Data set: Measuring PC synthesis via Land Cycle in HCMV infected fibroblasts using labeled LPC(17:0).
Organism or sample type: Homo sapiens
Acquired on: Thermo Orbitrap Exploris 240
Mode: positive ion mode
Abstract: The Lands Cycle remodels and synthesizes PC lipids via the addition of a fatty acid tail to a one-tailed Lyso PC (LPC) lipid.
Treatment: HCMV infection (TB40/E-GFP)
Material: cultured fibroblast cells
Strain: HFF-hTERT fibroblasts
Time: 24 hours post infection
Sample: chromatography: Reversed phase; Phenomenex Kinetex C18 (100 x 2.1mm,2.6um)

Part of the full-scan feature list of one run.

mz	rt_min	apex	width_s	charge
861.5491	6.58	7.7e4	4	-
741.5512	6.58	7.5e4	8	1
905.5108	6.58	5.7e4	4	1
401.2793	6.59	4.2e5	7	1
719.5692	6.59	4.0e5	9	1
916.5896	6.59	3.5e5	4	1
921.5449	6.59	2.3e5	5	1
711.5407	6.59	2.0e5	9	1
639.5345	6.59	1.1e5	5	1
899.5634	6.59	9.3e4	3	-
943.5273	6.59	7.7e4	4	1
448.3502	6.59	5.6e4	13	-
480.4178	6.61	1.8e5	5	1
378.3133	6.61	1.8e5	6	1
738.5486	6.62	1.5e5	4	1
562.5192	6.62	1.2e5	4	-
716.5668	6.62	1.1e5	3	-
528.4036	6.62	1.0e5	12	-
698.5562	6.62	7.7e4	4	-
1209.7819	6.62	6.4e4	3	-
773.5295	6.63	1.6e5	5	-
427.2948	6.66	2.8e5	7	-
512.5036	6.66	1.9e5	11	1
907.5268	6.66	1.2e5	7	1
864.6393	6.66	1.2e5	3	-
886.6217	6.66	9.5e4	3	-
344.9764	6.66	8.4e4	3	-
299.0615	6.66	8.1e4	8	-
751.5478	6.66	7.0e4	4	1
811.5449	6.66	6.8e4	6	-
786.6001	6.66	6.6e4	6	-
806.5895	6.66	5.8e4	7	-
357.0127	6.68	5.4e5	5	1
401.0754	6.68	4.5e5	4	1
342.0173	6.68	3.9e5	5	-
880.5896	6.68	3.7e5	7	1
885.5447	6.68	3.6e5	7	1
603.5344	6.68	2.6e5	7	1
638.6553	6.68	2.5e5	6	1
565.5186	6.68	2.4e5	4	1
324.9863	6.68	2.4e5	5	-
342.9970	6.68	2.4e5	3	1
847.5296	6.68	2.2e5	4	1
371.0648	6.68	2.2e5	4	-
863.5629	6.68	1.9e5	7	1
466.1402	6.68	1.8e5	3	-
489.1460	6.68	1.7e5	6	-
842.5738	6.68	1.6e5	4	1
433.0824	6.68	1.4e5	3	-
225.0429	6.68	1.3e5	5	-
449.1138	6.68	1.0e5	3	-
766.5589	6.68	9.8e4	8	-
429.2919	6.68	9.3e4	6	-
1235.7980	6.68	9.2e4	8	1
726.5043	6.68	9.1e4	21	-
469.3286	6.68	8.5e4	15	-
1257.7796	6.68	7.6e4	7	-
559.5171	6.68	7.5e4	3	-
399.0598	6.68	7.3e4	4	-
227.0221	6.68	7.3e4	5	-
749.5150	6.68	6.3e4	16	-
443.2687	6.68	6.0e4	7	-
1040.7078	6.69	5.8e5	4	1
1062.6898	6.69	3.6e5	4	1
928.5893	6.69	3.2e5	4	1
933.5453	6.69	1.8e5	2	1
548.4671	6.69	1.1e5	17	1
624.6399	6.69	9.9e4	6	-
771.5135	6.69	8.4e4	4	-
866.4908	6.69	8.1e4	7	-
955.5269	6.69	6.8e4	6	-
824.5331	6.69	5.8e4	5	-
632.5276	6.70	3.0e5	4	1
728.5219	6.70	2.9e5	16	-
778.5372	6.70	2.4e5	12	-
716.5218	6.70	2.1e5	12	-
553.3894	6.70	1.8e5	4	-
845.5112	6.70	1.1e5	10	-
428.2981	6.70	8.8e4	6	-
802.5948	6.70	8.7e4	16	-
651.5342	6.70	7.9e4	3	-
817.6107	6.70	5.7e4	10	-
422.3395	6.72	2.8e5	6	-
876.6390	6.72	2.6e5	5	1
404.3290	6.72	2.6e5	7	1
506.4333	6.72	2.4e5	5	1
709.5532	6.72	9.4e4	15	1
424.3366	6.72	8.9e4	7	-
638.4985	6.72	7.0e4	7	-
898.6213	6.73	2.5e5	4	1
999.5142	6.73	2.5e5	4	1
988.6833	6.73	2.2e5	6	1
721.4602	6.73	2.2e5	5	1
737.5561	6.73	1.9e5	11	1
750.5632	6.73	1.6e5	7	-
925.5091	6.73	1.2e5	5	-
1016.5044	6.73	7.7e4	5	-
914.5779	6.73	7.2e4	8	-
989.4854	6.73	7.1e4	4	-
367.3359	6.73	7.1e4	21	-
